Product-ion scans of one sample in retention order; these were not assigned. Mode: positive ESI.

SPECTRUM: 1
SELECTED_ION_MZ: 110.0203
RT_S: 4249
MZ|abundance
110.020|4.48
96.010|5.43
87.004|100.00
77.999|49.46
69.045|11.68

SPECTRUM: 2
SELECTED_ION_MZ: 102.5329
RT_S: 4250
MZ|abundance
88.023|8.33
79.018|35.67
70.013|31.96
59.061|10.43
56.965|100.00

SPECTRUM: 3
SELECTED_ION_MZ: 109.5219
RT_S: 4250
MZ|abundance
96.010|4.59
87.004|100.00
77.999|59.13
69.045|13.16

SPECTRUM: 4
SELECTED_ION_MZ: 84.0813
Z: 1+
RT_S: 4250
MZ|abundance
84.081|100.00
67.055|1.40
57.053|1.57
56.050|21.07
55.055|1.79

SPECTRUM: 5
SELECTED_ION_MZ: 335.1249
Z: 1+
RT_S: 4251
MZ|abundance
335.123|100.00
275.094|6.57
266.899|8.86
216.922|5.07
122.892|6.84
64.978|9.72
62.982|6.01
56.965|5.39

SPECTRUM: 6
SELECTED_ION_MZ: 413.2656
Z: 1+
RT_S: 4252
MZ|abundance
413.265|100.00
369.762|5.20
321.205|4.07
301.140|9.02
191.942|4.32
123.146|4.15
104.854|4.14
64.978|16.97
56.966|4.46
53.054|3.63

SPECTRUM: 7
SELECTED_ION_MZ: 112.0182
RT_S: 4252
MZ|abundance
112.018|5.13
98.008|20.95
95.024|24.02
89.002|100.00
88.005|5.62
79.997|10.79
70.066|5.43
69.045|7.29

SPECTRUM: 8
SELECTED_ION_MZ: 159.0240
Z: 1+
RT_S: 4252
MZ|abundance
159.025|9.22
157.028|6.58
154.018|4.27
139.018|12.21
136.008|20.08
135.970|9.82
134.012|21.08
118.967|4.46
117.997|16.33
117.960|100.00
116.002|58.94
115.047|16.46
106.041|4.70
97.992|84.81
94.944|13.39
90.977|51.86
76.933|54.98
76.928|12.85
58.961|65.33
56.965|14.42

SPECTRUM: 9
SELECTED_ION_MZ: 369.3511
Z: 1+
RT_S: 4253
MZ|abundance
369.349|100.00
319.082|4.74
301.211|18.82
273.256|3.99
233.227|4.05
215.178|4.91
189.164|5.79
175.148|8.62
173.899|4.24
161.132|32.18
159.117|6.19
149.132|5.91
147.116|47.46
135.117|30.96
133.101|16.61
123.117|6.59
121.101|6.16
121.086|3.46
119.085|24.41
109.101|36.89
107.086|19.43
105.070|24.33
97.101|6.46
95.086|54.98
93.070|22.90
91.055|15.36
83.086|9.51
81.070|45.29
79.055|5.77
71.086|6.35
69.070|18.29
67.055|21.23
64.978|5.39
57.070|14.42
56.965|5.68
55.055|8.21

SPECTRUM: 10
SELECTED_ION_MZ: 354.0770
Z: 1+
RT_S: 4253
MZ|abundance
354.076|100.00
336.065|26.00
244.078|34.11
226.068|6.63
216.024|15.87
146.018|7.15
132.987|92.09
104.992|28.34
104.008|11.47
62.982|15.81

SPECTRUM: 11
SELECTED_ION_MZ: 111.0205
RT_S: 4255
MZ|abundance
111.020|4.72
97.010|24.93
88.005|100.00
79.018|7.86
78.999|12.15
60.045|7.67
56.965|11.52

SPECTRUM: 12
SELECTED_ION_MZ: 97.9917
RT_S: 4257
MZ|abundance
70.066|6.51
56.965|100.00

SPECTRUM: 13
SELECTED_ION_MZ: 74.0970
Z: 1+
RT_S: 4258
MZ|abundance
74.097|100.00
57.045|3.86
57.034|16.19
56.050|38.33

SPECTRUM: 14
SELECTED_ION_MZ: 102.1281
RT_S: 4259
MZ|abundance
102.128|14.44
88.024|7.38
79.018|43.73
70.013|43.55
61.008|7.89
56.965|100.00

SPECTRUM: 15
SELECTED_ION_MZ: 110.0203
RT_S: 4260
MZ|abundance
110.020|5.49
96.010|5.07
87.004|100.00
77.999|53.86
72.938|4.27
69.045|12.82

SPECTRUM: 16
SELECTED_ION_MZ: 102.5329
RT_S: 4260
MZ|abundance
79.018|47.85
70.013|38.87
59.061|4.17
56.965|100.00

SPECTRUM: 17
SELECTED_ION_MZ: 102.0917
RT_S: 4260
MZ|abundance
102.091|4.82
88.024|9.95
79.018|47.34
70.013|45.09
61.008|7.54
56.965|100.00

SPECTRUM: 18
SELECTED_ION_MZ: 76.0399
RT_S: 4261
MZ|abundance
76.040|88.04
59.037|75.54
58.066|100.00
58.029|14.01
56.050|4.09

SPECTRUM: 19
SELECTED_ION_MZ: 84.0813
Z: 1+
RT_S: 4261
MZ|abundance
84.081|100.00
67.055|2.04
57.054|1.30
56.050|22.74
55.055|1.84

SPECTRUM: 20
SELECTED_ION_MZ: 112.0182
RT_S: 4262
MZ|abundance
112.018|5.29
98.007|22.06
95.024|23.59
89.002|100.00
88.005|6.26
79.997|10.25
70.066|4.96
69.045|9.67

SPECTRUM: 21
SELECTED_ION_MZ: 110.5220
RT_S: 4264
MZ|abundance
97.010|17.66
88.005|100.00
87.004|40.87
79.018|6.56
78.999|11.90
77.999|21.47
69.045|7.20
60.045|5.27
56.965|9.39

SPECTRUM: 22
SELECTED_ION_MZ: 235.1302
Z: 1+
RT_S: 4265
MZ|abundance
235.130|100.00
212.061|3.15
207.054|5.46
193.944|3.49
189.043|24.34
171.033|13.88
166.941|4.05
131.000|2.70
99.987|7.27
95.086|4.93
93.070|3.82
90.977|6.98
81.070|7.14
64.978|16.11
62.983|3.59
58.961|20.67
57.070|7.53
56.965|32.42

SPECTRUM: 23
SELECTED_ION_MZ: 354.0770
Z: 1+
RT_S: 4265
MZ|abundance
354.076|100.00
336.064|25.24
244.079|38.06
226.068|9.63
216.024|17.61
146.019|10.47
132.987|90.38
104.993|24.58
104.009|8.73
64.978|3.85
62.982|18.23

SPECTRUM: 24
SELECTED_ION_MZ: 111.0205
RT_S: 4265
MZ|abundance
111.020|4.16
97.010|21.63
88.005|100.00
79.018|7.75
78.999|18.12
60.045|6.74
56.965|8.95

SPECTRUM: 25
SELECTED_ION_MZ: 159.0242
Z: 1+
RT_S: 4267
MZ|abundance
159.024|6.44
157.028|5.32
139.017|11.35
136.008|16.20
135.970|14.09
134.012|14.82
118.968|4.08
117.998|14.72
117.960|100.00
116.002|52.93
115.047|18.31
106.041|5.72
97.992|72.12
94.944|11.09
90.977|49.51
76.933|55.96
76.928|13.70
72.081|4.61
58.961|57.42
56.965|13.22

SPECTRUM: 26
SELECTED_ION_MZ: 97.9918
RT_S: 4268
MZ|abundance
70.066|5.19
69.878|4.17
56.965|100.00

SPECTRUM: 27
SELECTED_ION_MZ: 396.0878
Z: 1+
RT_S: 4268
MZ|abundance
396.087|60.35
336.065|100.00
286.088|6.52
216.024|39.21
172.034|11.68
144.039|9.62
132.987|13.65
104.993|41.46
104.008|17.97
62.982|17.07

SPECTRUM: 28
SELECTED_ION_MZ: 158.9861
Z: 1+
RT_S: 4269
MZ|abundance
158.986|10.75
139.018|11.95
136.008|17.42
135.970|11.72
134.012|18.74
117.998|13.51
117.960|100.00
116.002|55.13
115.047|17.31
106.042|7.47
97.992|72.95
94.944|13.62
90.977|44.12
76.933|54.44
76.928|10.04
64.978|5.15
58.961|56.93
56.965|13.20

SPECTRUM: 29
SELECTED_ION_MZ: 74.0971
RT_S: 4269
MZ|abundance
74.097|100.00
57.045|3.61
57.034|15.99
56.050|39.16

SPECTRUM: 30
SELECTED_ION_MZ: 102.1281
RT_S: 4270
MZ|abundance
102.128|12.77
88.024|9.03
79.018|42.02
70.013|44.29
61.008|6.18
56.965|100.00

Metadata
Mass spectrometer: Q Exactive Plus
Sample: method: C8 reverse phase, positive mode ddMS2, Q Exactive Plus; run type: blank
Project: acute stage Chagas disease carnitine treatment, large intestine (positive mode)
